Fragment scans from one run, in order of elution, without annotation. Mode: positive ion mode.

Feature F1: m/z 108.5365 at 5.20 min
97.517 ... 71,
98.510 ... 100,
99.280 ... 14,
106.274 ... 7

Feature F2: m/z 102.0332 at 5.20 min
79.018 ... 100,
80.013 ... 40,
88.033 ... 46,
97.031 ... 45

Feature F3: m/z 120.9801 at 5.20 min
84.958 ... 22,
90.527 ... 31,
99.532 ... 100,
102.970 ... 51,
108.536 ... 87,
109.526 ... 32

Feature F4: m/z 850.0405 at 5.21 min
132.989 ... 35,
189.145 ... 51,
256.960 ... 36,
283.045 ... 49,
290.936 ... 41,
319.948 ... 34,
320.923 ... 45,
363.043 ... 54,
463.153 ... 35,
472.855 ... 36,
494.000 ... 47,
523.960 ... 42,
566.087 ... 36,
675.952 ... 41,
728.957 ... 37,
808.001 ... 100,
812.459 ... 40,
850.047 ... 60

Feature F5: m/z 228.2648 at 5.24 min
82.938 ... 25,
97.062 ... 37,
99.048 ... 52,
100.993 ... 37,
149.060 ... 23,
164.100 ... 55,
194.162 ... 35,
201.005 ... 43,
220.223 ... 4,
228.266 ... 100

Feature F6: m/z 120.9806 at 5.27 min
79.701 ... 4,
84.958 ... 100,
99.532 ... 52,
102.986 ... 37

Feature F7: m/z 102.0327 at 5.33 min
79.013 ... 44,
88.023 ... 100,
97.029 ... 46,
97.068 ... 17,
100.030 ... 6

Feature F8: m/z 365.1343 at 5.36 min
158.145 ... 32,
217.969 ... 12,
226.949 ... 35,
306.686 ... 100,
309.964 ... 5,
318.208 ... 32,
354.822 ... 48,
365.132 ... 68

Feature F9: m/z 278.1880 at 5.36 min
104.914 ... 9,
117.067 ... 94,
155.073 ... 88,
178.081 ... 61,
178.163 ... 100,
179.080 ... 76,
191.075 ... 12,
192.008 ... 54,
199.012 ... 52,
203.085 ... 72,
205.093 ... 90,
218.959 ... 88,
233.121 ... 73,
239.068 ... 84,
250.195 ... 55,
254.094 ... 39,
262.152 ... 58

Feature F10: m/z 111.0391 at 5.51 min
97.511 ... 43,
98.512 ... 100,
99.530 ... 50,
108.534 ... 17

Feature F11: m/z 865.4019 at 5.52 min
173.079 ... 25,
217.112 ... 29,
219.109 ... 28,
229.849 ... 26,
359.074 ... 31,
433.244 ... 29,
441.091 ... 28,
506.186 ... 30,
635.303 ... 28,
642.993 ... 25,
649.315 ... 33,
663.846 ... 30,
672.149 ... 29,
679.104 ... 28,
770.777 ... 30,
821.340 ... 28,
861.454 ... 39,
865.401 ... 100

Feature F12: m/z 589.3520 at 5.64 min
120.955 ... 38,
249.106 ... 37,
260.795 ... 43,
289.141 ... 100,
290.148 ... 44,
291.160 ... 50,
292.195 ... 58,
297.208 ... 39,
305.127 ... 38,
306.170 ... 45,
322.149 ... 51,
323.178 ... 43,
336.893 ... 49,
341.165 ... 45,
413.238 ... 42,
421.119 ... 51,
429.243 ... 37,
509.321 ... 43

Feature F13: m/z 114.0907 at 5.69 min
114.062 ... 14,
114.090 ... 100

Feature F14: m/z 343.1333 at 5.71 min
104.072 ... 40,
105.032 ... 47,
139.080 ... 33,
140.064 ... 32,
184.046 ... 34,
208.966 ... 31,
230.884 ... 42,
240.238 ... 75,
241.141 ... 35,
241.246 ... 42,
265.218 ... 29,
278.890 ... 41,
318.158 ... 37,
325.135 ... 42,
326.068 ... 30,
341.154 ... 36,
341.223 ... 41,
343.133 ... 100

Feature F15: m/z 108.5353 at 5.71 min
77.850 ... 34,
86.717 ... 3,
97.521 ... 32,
98.512 ... 100

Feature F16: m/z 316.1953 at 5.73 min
149.059 ... 100,
164.951 ... 4,
185.031 ... 39,
188.070 ... 49,
198.191 ... 4,
233.185 ... 23,
235.016 ... 34,
280.909 ... 38,
281.249 ... 26,
282.240 ... 33,
289.148 ... 37,
299.172 ... 43,
300.187 ... 39,
301.235 ... 8,
314.323 ... 24

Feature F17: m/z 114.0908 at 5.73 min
95.449 ... 5,
99.532 ... 18,
109.853 ... 22,
114.089 ... 100

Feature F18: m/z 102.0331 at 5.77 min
79.016 ... 44,
88.021 ... 100,
97.030 ... 50

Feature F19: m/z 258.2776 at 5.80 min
123.111 ... 13,
163.113 ... 19,
187.163 ... 22,
221.183 ... 16,
240.148 ... 14,
240.269 ... 22,
258.276 ... 100

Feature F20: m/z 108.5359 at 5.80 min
87.000 ... 59,
96.013 ... 62,
97.511 ... 39,
98.511 ... 100

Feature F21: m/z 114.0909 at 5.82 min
97.005 ... 27,
114.093 ... 100

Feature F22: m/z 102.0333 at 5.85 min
88.025 ... 100,
89.020 ... 47,
97.026 ... 60,
102.036 ... 45

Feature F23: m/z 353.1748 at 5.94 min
91.053 ... 49,
97.070 ... 50,
119.086 ... 38,
139.036 ... 55,
142.932 ... 38,
151.144 ... 52,
154.934 ... 41,
163.121 ... 41,
190.965 ... 68,
243.748 ... 41,
261.222 ... 39,
313.182 ... 50,
331.197 ... 100,
331.294 ... 50,
336.161 ... 40,
336.189 ... 59,
337.149 ... 46,
353.172 ... 61

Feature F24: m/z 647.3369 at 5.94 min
125.096 ... 40,
235.181 ... 28,
273.035 ... 29,
298.198 ... 51,
315.247 ... 42,
321.197 ... 33,
330.204 ... 45,
331.207 ... 33,
335.163 ... 84,
337.109 ... 33,
353.135 ... 30,
353.178 ... 100,
354.175 ... 36,
355.189 ... 32,
385.177 ... 36,
405.153 ... 33,
505.269 ... 29,
610.394 ... 29

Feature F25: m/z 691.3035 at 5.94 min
89.061 ... 42,
99.046 ... 26,
123.081 ... 30,
133.095 ... 36,
195.105 ... 27,
331.026 ... 28,
341.040 ... 25,
345.249 ... 31,
351.244 ... 26,
357.146 ... 100,
484.332 ... 28,
595.399 ... 28,
634.221 ... 24,
637.263 ... 25,
647.340 ... 30,
655.417 ... 31,
675.453 ... 27,
691.306 ... 83

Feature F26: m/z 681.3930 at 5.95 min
155.097 ... 56,
239.167 ... 34,
245.149 ... 31,
253.220 ... 52,
331.212 ... 31,
335.013 ... 39,
335.169 ... 76,
336.163 ... 33,
353.174 ... 100,
355.152 ... 34,
356.169 ... 42,
357.153 ... 44,
359.270 ... 29,
369.148 ... 42,
421.315 ... 32,
600.343 ... 32,
647.353 ... 37,
648.333 ... 42

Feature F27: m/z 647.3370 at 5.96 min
173.089 ... 13,
211.092 ... 13,
221.085 ... 13,
253.213 ... 16,
280.130 ... 15,
303.161 ... 27,
330.205 ... 51,
333.163 ... 24,
335.160 ... 100,
353.171 ... 36,
353.211 ... 18,
368.213 ... 15,
387.152 ... 19,
405.162 ... 22,
423.178 ... 14,
580.806 ... 14,
627.296 ... 17,
645.469 ... 15

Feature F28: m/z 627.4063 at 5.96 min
133.070 ... 27,
137.146 ... 31,
179.138 ... 29,
298.204 ... 36,
299.209 ... 27,
309.135 ... 37,
315.275 ... 26,
325.155 ... 29,
330.203 ... 100,
331.276 ... 31,
347.224 ... 29,
351.124 ... 28,
357.147 ... 27,
367.176 ... 43,
413.327 ... 27,
590.408 ... 32,
593.383 ... 37,
609.416 ... 29

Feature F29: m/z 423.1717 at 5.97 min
195.998 ... 25,
222.971 ... 35,
240.992 ... 28,
242.177 ... 40,
245.987 ... 27,
267.077 ... 29,
277.002 ... 32,
303.156 ... 25,
351.124 ... 24,
357.144 ... 36,
363.328 ... 26,
370.157 ... 31,
405.161 ... 97,
406.178 ... 44,
420.654 ... 29,
421.274 ... 27,
421.335 ... 28,
423.172 ... 100

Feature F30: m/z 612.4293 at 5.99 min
85.101 ... 43,
143.106 ... 40,
183.095 ... 41,
226.076 ... 65,
253.220 ... 64,
284.133 ... 59,
297.205 ... 44,
298.200 ... 100,
299.220 ... 46,
311.190 ... 43,
330.208 ... 48,
335.170 ... 50,
339.943 ... 51,
353.187 ... 56,
545.273 ... 40,
562.423 ... 54,
609.298 ... 71,
610.845 ... 49

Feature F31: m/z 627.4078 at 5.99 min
83.043 ... 56,
143.111 ... 47,
199.124 ... 46,
242.031 ... 43,
251.102 ... 47,
280.090 ... 60,
298.201 ... 95,
301.055 ... 57,
316.239 ... 50,
330.207 ... 100,
331.209 ... 56,
427.178 ... 51,
483.169 ... 43,
487.180 ... 48,
494.115 ... 47,
549.365 ... 63,
587.138 ... 47,
625.311 ... 49

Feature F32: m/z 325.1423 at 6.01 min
114.113 ... 100,
125.109 ... 79,
207.136 ... 79,
209.187 ... 89,
226.863 ... 72,
253.195 ... 67,
291.199 ... 75,
305.164 ... 86,
323.228 ... 28

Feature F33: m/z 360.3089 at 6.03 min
104.070 ... 49,
104.095 ... 8,
105.036 ... 22,
105.075 ... 20,
163.079 ... 29,
177.858 ... 14,
177.882 ... 15,
220.934 ... 15,
226.958 ... 12,
269.250 ... 40,
280.223 ... 19,
287.225 ... 17,
331.182 ... 15,
331.218 ... 8,
343.066 ... 17,
358.159 ... 19,
358.332 ... 34,
360.309 ... 100

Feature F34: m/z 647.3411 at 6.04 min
173.081 ... 42,
205.110 ... 44,
223.097 ... 53,
227.105 ... 50,
281.136 ... 69,
330.207 ... 79,
336.164 ... 100,
337.167 ... 47,
355.155 ... 55,
358.159 ... 68,
361.201 ... 48,
396.831 ... 46,
405.158 ... 46,
406.168 ... 48,
486.763 ... 49,
629.489 ... 57,
645.394 ... 76,
647.334 ... 43

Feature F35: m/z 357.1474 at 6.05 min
125.131 ... 21,
163.076 ... 45,
172.940 ... 43,
220.932 ... 26,
227.114 ... 10,
243.214 ... 39,
269.252 ... 97,
270.255 ... 40,
279.229 ... 24,
296.999 ... 37,
297.095 ... 39,
309.356 ... 49,
332.199 ... 41,
341.235 ... 38,
341.268 ... 24,
355.156 ... 33,
357.147 ... 100

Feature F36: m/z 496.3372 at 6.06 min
97.103 ... 35,
133.084 ... 56,
139.075 ... 21,
165.082 ... 24,
182.117 ... 30,
184.075 ... 100,
200.989 ... 34,
205.016 ... 35,
250.945 ... 35,
319.067 ... 30,
355.159 ... 23,
357.144 ... 30,
358.155 ... 25,
359.142 ... 37,
395.487 ... 35,
425.143 ... 27,
425.213 ... 26,
496.345 ... 100

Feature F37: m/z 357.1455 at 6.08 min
104.068 ... 20,
107.066 ... 16,
125.058 ... 19,
135.114 ... 20,
187.027 ... 22,
210.108 ... 15,
253.005 ... 20,
263.241 ... 18,
269.249 ... 100,
270.247 ... 19,
283.173 ... 17,
314.196 ... 19,
331.309 ... 25,
334.024 ... 20,
338.340 ... 15,
339.256 ... 19,
355.137 ... 19,
357.147 ... 16

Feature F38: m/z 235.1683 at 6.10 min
89.057 ... 26,
163.134 ... 30,
177.058 ... 25,
179.102 ... 41,
180.108 ... 30,
195.011 ... 18,
235.166 ... 100

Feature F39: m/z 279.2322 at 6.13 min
95.084 ... 45,
95.102 ... 37,
109.100 ... 54,
123.115 ... 46,
137.136 ... 45,
145.096 ... 37,
149.028 ... 37,
153.094 ... 34,
167.103 ... 47,
181.118 ... 34,
184.111 ... 33,
203.142 ... 60,
204.095 ... 32,
209.158 ... 34,
239.173 ... 48,
244.972 ... 38,
250.041 ... 52,
279.228 ... 100

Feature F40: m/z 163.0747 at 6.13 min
76.878 ... 4,
105.035 ... 40,
106.036 ... 34,
111.111 ... 4,
116.948 ... 26,
127.078 ... 53,
132.964 ... 29,
132.987 ... 28,
135.079 ... 28,
139.026 ... 40,
163.077 ... 100

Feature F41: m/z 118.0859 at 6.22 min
101.029 ... 44,
118.087 ... 100

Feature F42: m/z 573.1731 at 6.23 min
229.141 ... 19,
257.110 ... 29,
269.176 ... 28,
270.973 ... 19,
295.173 ... 32,
299.093 ... 25,
305.171 ... 18,
347.184 ... 30,
350.905 ... 23,
371.160 ... 46,
447.952 ... 20,
451.155 ... 25,
507.134 ... 24,
523.820 ... 23,
531.088 ... 27,
531.120 ... 20,
533.505 ... 23,
573.174 ... 100

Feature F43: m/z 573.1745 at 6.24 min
139.106 ... 24,
158.969 ... 27,
177.109 ... 21,
189.124 ... 20,
205.122 ... 18,
227.130 ... 25,
270.993 ... 20,
275.201 ... 24,
331.884 ... 18,
372.165 ... 21,
430.241 ... 23,
440.156 ... 19,
455.176 ... 18,
521.207 ... 20,
537.346 ... 26,
554.457 ... 21,
571.289 ... 25,
573.170 ... 100

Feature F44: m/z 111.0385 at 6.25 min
78.879 ... 51,
79.017 ... 61,
88.023 ... 100,
91.021 ... 60,
93.031 ... 27,
95.992 ... 47,
96.011 ... 55,
100.034 ... 46

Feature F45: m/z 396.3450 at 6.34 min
83.081 ... 15,
95.082 ... 18,
101.095 ... 20,
119.091 ... 21,
135.123 ... 22,
191.141 ... 16,
205.193 ... 17,
296.301 ... 21,
298.052 ... 18,
307.264 ... 26,
307.823 ... 17,
308.268 ... 15,
319.209 ... 16,
319.296 ... 21,
349.164 ... 16,
379.324 ... 17,
381.161 ... 18,
396.344 ... 100

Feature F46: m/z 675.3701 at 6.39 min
153.121 ... 27,
233.064 ... 23,
262.280 ... 22,
267.232 ... 43,
268.205 ... 28,
268.247 ... 29,
339.221 ... 28,
344.229 ... 42,
346.018 ... 22,
347.965 ... 24,
349.177 ... 100,
365.132 ... 46,
366.145 ... 28,
419.169 ... 31,
499.117 ... 24,
501.233 ... 24,
577.382 ... 25,
671.288 ... 30

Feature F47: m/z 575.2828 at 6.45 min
102.074 ... 22,
119.958 ... 17,
265.138 ... 22,
275.158 ... 18,
336.182 ... 18,
371.169 ... 15,
372.153 ... 16,
383.264 ... 17,
420.051 ... 18,
439.148 ... 19,
455.342 ... 21,
456.336 ... 22,
490.345 ... 16,
495.327 ... 19,
531.198 ... 16,
532.509 ... 19,
533.207 ... 16,
575.286 ... 100

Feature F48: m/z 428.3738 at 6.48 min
109.065 ... 22,
149.137 ... 26,
151.095 ... 16,
227.087 ... 8,
267.951 ... 18,
294.204 ... 17,
309.275 ... 100,
310.283 ... 23,
312.033 ... 14,
317.209 ... 17,
333.305 ... 15,
342.966 ... 11,
365.153 ... 15,
370.800 ... 13,
371.164 ... 17,
377.001 ... 7,
425.450 ... 8,
428.380 ... 63

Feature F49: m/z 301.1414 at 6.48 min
190.164 ... 84,
209.193 ... 100,
223.950 ... 11,
237.096 ... 74,
283.270 ... 30

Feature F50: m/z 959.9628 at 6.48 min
173.097 ... 35,
174.153 ... 43,
289.138 ... 52,
372.172 ... 35,
402.866 ... 37,
485.138 ... 31,
517.365 ... 34,
518.365 ... 40,
683.011 ... 37,
747.473 ... 40,
757.298 ... 34,
771.914 ... 34,
795.252 ... 32,
841.228 ... 41,
888.217 ... 45,
958.020 ... 34,
958.174 ... 34,
959.971 ... 100

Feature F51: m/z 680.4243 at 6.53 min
90.064 ... 50,
127.069 ... 35,
133.089 ... 82,
159.124 ... 41,
213.223 ... 42,
221.142 ... 33,
249.970 ... 37,
251.118 ... 36,
386.255 ... 33,
413.194 ... 35,
487.233 ... 35,
583.450 ... 33,
599.404 ... 37,
600.464 ... 100,
634.016 ... 52,
637.144 ... 37,
661.467 ... 42,
677.329 ... 37

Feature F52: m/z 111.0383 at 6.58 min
79.014 ... 73,
88.025 ... 98,
96.000 ... 38,
99.013 ... 72,
108.017 ... 100

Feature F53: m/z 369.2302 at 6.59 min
89.061 ... 19,
100.122 ... 10,
101.071 ... 13,
107.071 ... 100,
107.124 ... 8,
109.098 ... 15,
125.074 ... 14,
187.022 ... 34,
195.083 ... 9,
204.928 ... 10,
245.187 ... 15,
265.125 ... 13,
283.265 ... 50,
289.276 ... 13,
301.211 ... 12,
309.265 ... 11,
349.213 ... 14,
354.164 ... 8

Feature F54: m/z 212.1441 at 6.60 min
95.086 ... 29,
135.956 ... 32,
170.095 ... 37,
212.141 ... 100

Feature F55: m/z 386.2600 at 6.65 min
82.943 ... 50,
86.101 ... 50,
102.089 ... 69,
175.093 ... 69,
208.969 ... 47,
260.074 ... 54,
271.114 ... 66,
289.277 ... 64,
292.739 ... 46,
297.280 ... 71,
298.295 ... 51,
303.184 ... 100,
343.184 ... 77,
343.210 ... 64,
368.271 ... 60,
371.337 ... 49,
384.238 ... 46,
384.341 ... 79

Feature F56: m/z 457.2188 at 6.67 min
89.061 ... 11,
133.084 ... 11,
256.180 ... 13,
264.248 ... 12,
271.265 ... 9,
303.243 ... 9,
315.182 ... 8,
316.187 ... 10,
377.259 ... 13,
377.318 ... 17,
387.123 ... 9,
387.189 ... 11,
388.191 ... 8,
411.168 ... 10,
439.360 ... 9,
451.208 ... 9,
455.324 ... 8,
457.222 ... 100

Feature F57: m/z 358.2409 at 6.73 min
85.105 ... 55,
163.074 ... 100,
171.008 ... 49,
178.065 ... 49,
185.026 ... 44,
199.040 ... 40,
222.883 ... 36,
229.162 ... 41,
251.181 ... 29,
259.260 ... 52,
263.270 ... 41,
266.158 ... 32,
269.251 ... 30,
276.310 ... 39,
281.243 ... 72,
293.740 ... 44,
318.180 ... 36,
341.217 ... 66

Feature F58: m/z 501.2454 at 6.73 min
133.084 ... 9,
135.077 ... 10,
191.180 ... 9,
226.950 ... 10,
239.144 ... 16,
261.178 ... 8,
273.062 ... 11,
343.928 ... 8,
353.259 ... 11,
377.252 ... 9,
377.325 ... 9,
400.304 ... 8,
407.251 ... 11,
421.295 ... 12,
421.354 ... 21,
488.331 ... 9,
498.336 ... 10,
501.249 ... 100

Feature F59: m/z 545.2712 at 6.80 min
103.101 ... 8,
118.086 ... 8,
133.081 ... 6,
262.094 ... 8,
271.278 ... 8,
277.005 ... 8,
279.234 ... 8,
283.176 ... 7,
322.182 ... 10,
342.319 ... 9,
366.209 ... 11,
425.321 ... 7,
441.312 ... 7,
443.235 ... 8,
465.381 ... 10,
466.400 ... 8,
480.207 ... 7,
545.271 ... 100

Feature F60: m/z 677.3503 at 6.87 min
118.084 ... 3,
138.977 ... 3,
177.109 ... 4,
271.219 ... 4,
309.149 ... 3,
369.940 ... 3,
426.329 ... 3,
460.484 ... 4,
501.127 ... 4,
557.401 ... 13,
558.410 ... 4,
561.213 ... 3,
575.414 ... 7,
576.411 ... 3,
576.489 ... 3,
577.470 ... 4,
597.460 ... 5,
677.354 ... 100

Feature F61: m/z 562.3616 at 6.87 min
131.069 ... 10,
133.087 ... 56,
135.091 ... 12,
165.105 ... 12,
167.044 ... 11,
177.120 ... 12,
271.258 ... 10,
284.174 ... 11,
333.850 ... 10,
365.130 ... 11,
409.231 ... 10,
451.270 ... 11,
465.377 ... 41,
472.523 ... 11,
482.402 ... 100,
483.407 ... 16,
505.413 ... 11,
516.873 ... 11

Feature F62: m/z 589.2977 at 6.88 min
88.051 ... 14,
115.079 ... 17,
133.084 ... 13,
169.093 ... 12,
271.261 ... 15,
294.896 ... 14,
382.805 ... 15,
385.195 ... 16,
388.160 ... 12,
469.349 ... 29,
509.401 ... 24,
510.400 ... 22,
531.070 ... 13,
560.879 ... 17,
573.125 ... 13,
580.357 ... 14,
587.402 ... 13,
589.295 ... 100

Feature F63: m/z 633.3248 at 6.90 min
89.069 ... 9,
97.101 ... 8,
239.081 ... 8,
265.212 ... 8,
273.016 ... 7,
283.199 ... 8,
291.238 ... 7,
302.893 ... 10,
315.293 ... 10,
327.261 ... 7,
412.124 ... 7,
513.386 ... 18,
514.387 ... 9,
525.283 ... 9,
553.429 ... 16,
582.902 ... 8,
583.383 ... 7,
633.323 ... 100

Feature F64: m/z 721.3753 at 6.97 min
89.061 ... 20,
251.168 ... 18,
292.124 ... 18,
300.149 ... 21,
315.212 ... 18,
334.188 ... 20,
354.160 ... 17,
371.225 ... 18,
391.122 ... 19,
405.224 ... 18,
544.396 ... 19,
553.394 ... 20,
601.416 ... 22,
602.407 ... 20,
602.451 ... 20,
604.803 ... 19,
621.446 ... 28,
721.371 ... 100

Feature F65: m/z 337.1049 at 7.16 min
111.115 ... 65,
193.123 ... 39,
209.084 ... 5,
291.204 ... 55,
297.174 ... 25,
333.197 ... 23,
337.103 ... 100

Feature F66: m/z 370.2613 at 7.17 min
90.985 ... 26,
118.971 ... 5,
127.146 ... 46,
133.104 ... 21,
240.222 ... 42,
268.264 ... 34,
273.278 ... 100,
274.269 ... 53,
275.277 ... 32,
283.262 ... 46,
290.310 ... 64,
291.309 ... 52,
291.333 ... 39,
297.267 ... 10,
301.087 ... 54,
332.098 ... 33,
368.183 ... 53,
368.442 ... 51

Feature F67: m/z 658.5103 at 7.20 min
89.059 ... 36,
127.150 ... 59,
131.064 ... 36,
133.083 ... 35,
161.124 ... 51,
173.147 ... 33,
177.109 ... 29,
183.098 ... 30,
183.216 ... 38,
222.913 ... 34,
251.080 ... 30,
265.160 ... 35,
296.677 ... 36,
341.147 ... 37,
451.320 ... 28,
641.478 ... 51,
642.477 ... 34,
658.500 ... 100

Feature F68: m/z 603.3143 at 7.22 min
101.073 ... 5,
163.070 ... 5,
177.117 ... 5,
233.176 ... 10,
243.149 ... 5,
272.198 ... 5,
319.049 ... 5,
365.126 ... 5,
366.301 ... 5,
384.015 ... 5,
408.942 ... 5,
413.339 ... 5,
483.287 ... 5,
483.363 ... 17,
498.527 ... 7,
524.423 ... 5,
526.790 ... 5,
603.317 ... 100

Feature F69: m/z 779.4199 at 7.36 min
89.061 ... 5,
263.070 ... 5,
265.850 ... 5,
288.929 ... 7,
321.244 ... 6,
346.266 ... 6,
380.335 ... 5,
441.217 ... 5,
442.219 ... 7,
449.944 ... 5,
571.435 ... 7,
632.455 ... 6,
659.469 ... 9,
677.508 ... 5,
678.484 ... 8,
679.488 ... 12,
699.532 ... 10,
779.418 ... 100

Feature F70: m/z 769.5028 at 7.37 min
89.061 ... 24,
102.070 ... 29,
117.089 ... 25,
133.088 ... 47,
135.102 ... 26,
241.246 ... 25,
327.193 ... 25,
393.228 ... 24,
419.387 ... 27,
441.225 ... 42,
442.234 ... 24,
465.042 ... 26,
482.252 ... 24,
582.389 ... 26,
655.506 ... 24,
672.519 ... 100,
673.538 ... 48,
677.484 ... 31

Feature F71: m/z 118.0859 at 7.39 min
117.058 ... 15,
117.976 ... 16,
118.087 ... 100,
118.114 ... 11

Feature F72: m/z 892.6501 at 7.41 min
117.088 ... 98,
174.161 ... 51,
231.192 ... 50,
237.071 ... 51,
241.015 ... 54,
299.195 ... 51,
309.789 ... 45,
329.307 ... 47,
335.235 ... 47,
408.190 ... 44,
441.228 ... 100,
465.346 ... 46,
479.244 ... 50,
620.275 ... 54,
823.488 ... 63,
824.504 ... 48,
824.984 ... 71,
892.645 ... 90

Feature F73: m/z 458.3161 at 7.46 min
141.163 ... 28,
151.097 ... 98,
152.109 ... 29,
219.136 ... 16,
239.173 ... 29,
241.098 ... 26,
241.157 ... 19,
255.062 ... 21,
282.250 ... 29,
331.244 ... 28,
360.152 ... 20,
361.332 ... 100,
362.321 ... 24,
378.403 ... 30,
387.115 ... 23,
425.307 ... 16,
456.309 ... 20,
458.318 ... 34

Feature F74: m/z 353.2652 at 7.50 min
80.946 ... 68,
109.100 ... 83,
167.072 ... 8,
216.958 ... 100,
217.925 ... 46,
222.044 ... 55,
239.115 ... 65,
308.902 ... 42,
331.160 ... 65,
331.244 ... 90,
331.306 ... 66,
332.308 ... 86,
334.301 ... 72,
351.244 ... 80,
351.315 ... 49

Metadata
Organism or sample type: Homo sapiens
MS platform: maXis
Sample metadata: material: skin swab, Armpit; clinical group: healthy; time: week 9; treatment: personal products resumed; method: C18 positive ESI, maXis Q-TOF
Data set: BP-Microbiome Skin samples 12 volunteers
